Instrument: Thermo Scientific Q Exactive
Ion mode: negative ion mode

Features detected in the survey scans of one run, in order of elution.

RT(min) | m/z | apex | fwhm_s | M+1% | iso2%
14.13 | 448.018 | 1.5e5 | 6 | - | -
14.13 | 486.982 | 1.4e5 | 7 | - | -
14.14 | 448.003 | 9.0e5 | 10 | - | -
14.14 | 368.976 | 4.6e5 | 15 | - | -
14.14 | 275.125 | 4.4e5 | 9 | - | -
14.14 | 82.003 | 4.2e5 | 7 | - | -
14.14 | 568.985 | 3.6e5 | 16 | - | -
14.14 | 236.015 | 3.2e5 | 11 | - | -
14.14 | 156.028 | 3.2e5 | 13 | - | -
14.14 | 445.052 | 2.5e5 | 6 | - | -
14.14 | 673.973 | 2.4e5 | 11 | - | -
14.14 | 282.057 | 2.4e5 | 11 | - | -
14.14 | 934.951 | 1.7e5 | 10 | - | -
14.14 | 287.100 | 1.7e5 | 12 | - | -
14.14 | 198.074 | 1.6e5 | 11 | - | -
14.16 | 450.979 | 4.8e5 | 12 | - | -
14.16 | 321.080 | 4.1e5 | 9 | - | -
14.16 | 852.950 | 3.0e5 | 10 | - | -
14.16 | 319.089 | 2.9e5 | 5 | - | -
14.16 | 200.972 | 2.2e5 | 32 | - | -
14.16 | 514.048 | 2.2e5 | 5 | - | -
14.16 | 467.034 | 2.0e5 | 7 | - | -
14.16 | 388.984 | 1.9e5 | 8 | - | -
14.17 | 530.006 | 7.0e5 | 11 | - | -
14.17 | 630.959 | 3.3e5 | 8 | - | -
14.17 | 712.962 | 3.1e5 | 9 | 68 | -
14.17 | 297.106 | 2.9e5 | 5 | - | -
14.17 | 658.975 | 2.6e5 | 5 | - | -
14.17 | 236.999 | 2.5e5 | 16 | - | -
14.17 | 860.936 | 2.4e5 | 6 | - | -
14.17 | 910.991 | 2.0e5 | 18 | - | -
14.17 | 674.973 | 2.0e5 | 6 | - | -
14.17 | 596.051 | 1.9e5 | 5 | - | -
14.17 | 568.057 | 1.9e5 | 13 | - | -
14.19 | 836.976 | 9.8e5 | 12 | 25 | -
14.19 | 918.977 | 7.7e5 | 11 | - | -
14.19 | 532.982 | 6.7e5 | 18 | - | -
14.19 | 353.149 | 4.8e5 | 15 | - | -
14.19 | 300.001 | 4.3e5 | 7 | - | -
14.19 | 612.009 | 4.3e5 | 10 | - | -
14.19 | 717.964 | 4.1e5 | 7 | - | -
14.19 | 762.961 | 4.0e5 | 12 | - | -
14.19 | 676.963 | 3.4e5 | 7 | - | -
14.19 | 606.997 | 3.2e5 | 10 | - | -
14.19 | 350.044 | 3.2e5 | 10 | - | -
14.19 | 622.991 | 3.0e5 | 7 | - | -
14.19 | 307.997 | 3.0e5 | 15 | - | -
14.19 | 601.008 | 2.7e5 | 4 | - | -
14.19 | 942.940 | 2.6e5 | 7 | - | -
14.19 | 267.090 | 2.3e5 | 11 | - | -
14.19 | 715.995 | 2.3e5 | 14 | - | -
14.19 | 364.060 | 2.3e5 | 8 | - | -
14.19 | 815.017 | 2.1e5 | 4 | - | -
14.19 | 156.929 | 2.0e5 | 8 | - | -
14.19 | 141.055 | 1.2e5 | 14 | - | -
14.21 | 614.986 | 6.0e5 | 14 | - | -
14.21 | 493.993 | 5.8e5 | 48 | - | -
14.21 | 623.981 | 5.5e5 | 10 | - | -
14.21 | 696.989 | 5.4e5 | 19 | - | -
14.21 | 425.080 | 5.2e5 | 15 | - | -
14.21 | 828.989 | 4.2e5 | 8 | - | -
14.21 | 680.957 | 4.0e5 | 12 | - | -
14.21 | 705.984 | 3.9e5 | 10 | - | -
14.21 | 586.974 | 3.2e5 | 14 | - | -
14.21 | 758.966 | 2.8e5 | 7 | - | -
14.21 | 435.151 | 2.7e5 | 11 | - | -
14.21 | 635.963 | 2.5e5 | 8 | - | -
14.21 | 212.090 | 2.4e5 | 18 | - | -
14.21 | 740.977 | 2.3e5 | 8 | - | -
14.21 | 794.964 | 2.2e5 | 8 | - | -
14.21 | 822.977 | 1.4e5 | 7 | - | -
14.23 | 386.788 | 9.9e5 | 10 | - | -
14.23 | 664.982 | 8.1e5 | 14 | 31 | -
14.23 | 198.975 | 6.5e5 | 23 | - | -
14.23 | 844.962 | 5.0e5 | 8 | - | -
14.23 | 447.062 | 4.8e5 | 8 | - | -
14.23 | 926.966 | 4.3e5 | 12 | - | -
14.23 | 709.979 | 3.5e5 | 10 | - | -
14.23 | 778.991 | 3.5e5 | 12 | - | -
14.23 | 627.976 | 3.5e5 | 9 | - | -
14.23 | 128.004 | 3.5e5 | 46 | - | -
14.23 | 432.045 | 2.9e5 | 16 | - | -
14.23 | 341.025 | 2.9e5 | 8 | - | -
14.23 | 832.981 | 2.8e5 | 11 | - | -
14.23 | 860.994 | 2.8e5 | 6 | - | -
14.23 | 858.011 | 2.6e5 | 7 | - | -
14.23 | 155.032 | 2.2e5 | 26 | - | -
14.23 | 650.985 | 2.1e5 | 11 | - | -
14.23 | 117.929 | 2.0e5 | 10 | - | -
14.23 | 445.010 | 1.4e5 | 8 | - | -
14.25 | 746.986 | 6.5e5 | 14 | - | -
14.25 | 122.022 | 5.2e5 | 26 | - | -
14.25 | 787.987 | 4.2e5 | 9 | - | -
14.25 | 575.494 | 3.7e5 | 8 | - | -
14.25 | 201.020 | 3.6e5 | 16 | - | -
14.25 | 144.024 | 3.3e5 | 18 | - | -
14.25 | 799.968 | 2.8e5 | 5 | - | -
14.25 | 157.011 | 2.8e5 | 25 | - | -
14.25 | 318.068 | 2.7e5 | 12 | - | -
14.25 | 553.987 | 2.7e5 | 5 | - | -
14.25 | 495.173 | 2.6e5 | 11 | - | -
14.25 | 545.971 | 2.5e5 | 7 | - | -
14.25 | 265.016 | 2.4e5 | 11 | - | -
14.25 | 203.033 | 2.4e5 | 12 | - | -
14.25 | 757.033 | 2.3e5 | 11 | - | -
14.25 | 903.505 | 2.3e5 | 7 | - | -
14.25 | 265.074 | 2.2e5 | 7 | - | -
14.25 | 616.996 | 1.2e5 | 6 | - | -
14.27 | 142.996 | 8.0e5 | 35 | - | -
14.27 | 668.977 | 4.3e5 | 6 | - | -
14.27 | 191.020 | 1.1e5 | 8 | - | -
14.29 | 273.001 | 4.9e5 | 8 | - | -
14.29 | 791.980 | 3.5e5 | 23 | - | -
14.29 | 292.003 | 1.1e5 | 9 | - | -
14.31 | 923.098 | 7.2e5 | 9 | - | -
14.31 | 626.041 | 6.7e5 | 8 | - | -
14.31 | 376.986 | 5.4e5 | 8 | - | -
14.31 | 585.040 | 5.2e5 | 5 | - | -
14.31 | 614.061 | 4.4e5 | 5 | - | -
14.31 | 693.064 | 2.7e5 | 5 | - | -
14.31 | 141.124 | 2.4e5 | 48 | - | -
14.31 | 458.990 | 2.3e5 | 5 | - | -
14.31 | 97.347 | 1.3e5 | 12 | - | -
14.31 | 554.011 | 1.2e5 | 9 | - | -
14.33 | 505.988 | 7.1e5 | 10 | - | -
14.33 | 294.984 | 7.0e5 | 10 | - | -
14.33 | 263.475 | 4.9e5 | 9 | - | -
14.33 | 696.064 | 3.9e5 | 7 | - | -
14.33 | 655.062 | 3.5e5 | 10 | - | -
14.33 | 194.946 | 3.1e5 | 10 | - | -
14.33 | 795.961 | 3.1e5 | 8 | - | -
14.33 | 447.033 | 2.4e5 | 14 | - | -
14.33 | 653.003 | 2.3e5 | 24 | - | -
14.33 | 388.273 | 1.1e5 | 18 | - | -
14.35 | 439.022 | 7.0e5 | 6 | - | -
14.35 | 544.038 | 5.4e5 | 9 | - | -
14.35 | 643.486 | 5.2e5 | 14 | 48 | -
14.35 | 667.043 | 5.1e5 | 10 | 52 | -
14.35 | 259.022 | 4.7e5 | 16 | - | -
14.35 | 737.064 | 4.2e5 | 5 | - | -
14.35 | 817.943 | 3.9e5 | 5 | - | -
14.35 | 283.028 | 3.5e5 | 10 | - | -
14.35 | 749.047 | 3.4e5 | 9 | - | -
14.35 | 573.059 | 2.6e5 | 6 | - | -
14.35 | 778.066 | 2.5e5 | 7 | - | -
14.35 | 775.971 | 2.4e5 | 12 | - | -
14.35 | 591.452 | 1.4e5 | 12 | - | -
14.35 | 609.959 | 1.3e5 | 7 | - | -
14.38 | 713.958 | 9.3e5 | 10 | - | -
14.38 | 462.937 | 6.9e5 | 16 | - | -
14.38 | 444.984 | 6.3e5 | 56 | - | -
14.38 | 398.020 | 5.9e5 | 8 | - | -
14.38 | 498.956 | 3.8e5 | 12 | - | -
14.38 | 708.945 | 3.5e5 | 12 | - | -
14.38 | 424.982 | 3.4e5 | 7 | - | -
14.38 | 551.436 | 3.3e5 | 19 | - | -
14.38 | 614.019 | 3.3e5 | 8 | - | -
14.38 | 814.016 | 3.3e5 | 7 | - | -
14.38 | 819.068 | 3.0e5 | 8 | - | -
14.38 | 734.959 | 2.9e5 | 12 | - | -
14.38 | 438.478 | 2.7e5 | 8 | - | -
14.38 | 209.999 | 2.3e5 | 11 | - | -
14.38 | 276.949 | 2.2e5 | 17 | - | -
14.38 | 725.988 | 1.5e5 | 16 | - | -
14.38 | 869.989 | 1.3e5 | 9 | - | -
14.38 | 764.050 | 1.3e5 | 8 | - | -
14.40 | 280.978 | 8.8e5 | 39 | - | -
14.40 | 468.946 | 7.5e5 | 7 | - | -
14.40 | 469.351 | 7.3e5 | 15 | - | -
14.40 | 602.483 | 6.9e5 | 7 | - | -
14.40 | 242.965 | 6.8e5 | 16 | - | -
14.40 | 520.481 | 6.2e5 | 11 | - | -
14.40 | 544.940 | 5.4e5 | 20 | - | -
14.40 | 479.479 | 5.1e5 | 9 | - | -
14.40 | 402.916 | 4.9e5 | 8 | - | -
14.40 | 797.959 | 4.5e5 | 5 | - | -
14.40 | 570.986 | 3.6e5 | 15 | - | -
14.40 | 604.474 | 3.6e5 | 9 | - | -
14.40 | 566.922 | 3.4e5 | 12 | - | -
14.40 | 531.472 | 3.1e5 | 7 | - | -
14.40 | 521.025 | 3.1e5 | 9 | - | -
14.40 | 896.018 | 3.0e5 | 12 | - | -
14.40 | 648.924 | 2.8e5 | 12 | - | -
14.40 | 894.933 | 2.7e5 | 8 | - | -
14.40 | 400.071 | 2.7e5 | 11 | - | -
14.40 | 468.446 | 2.6e5 | 7 | - | -
14.40 | 226.027 | 1.5e5 | 20 | - | -
14.42 | 209.004 | 9.6e5 | 64 | - | -
14.42 | 797.000 | 8.7e5 | 20 | - | -
14.42 | 539.957 | 7.7e5 | 7 | - | -
14.42 | 580.959 | 7.5e5 | 11 | - | -
14.42 | 141.965 | 5.9e5 | 50 | - | -
14.42 | 626.943 | 5.9e5 | 11 | - | -
14.42 | 670.906 | 5.6e5 | 12 | - | -
14.42 | 588.904 | 5.5e5 | 12 | - | -
14.42 | 591.950 | 5.0e5 | 7 | - | -
14.42 | 621.961 | 5.0e5 | 13 | - | -
14.42 | 216.928 | 4.9e5 | 8 | - | -
14.42 | 561.482 | 4.4e5 | 14 | - | -
14.42 | 752.910 | 4.2e5 | 9 | - | -
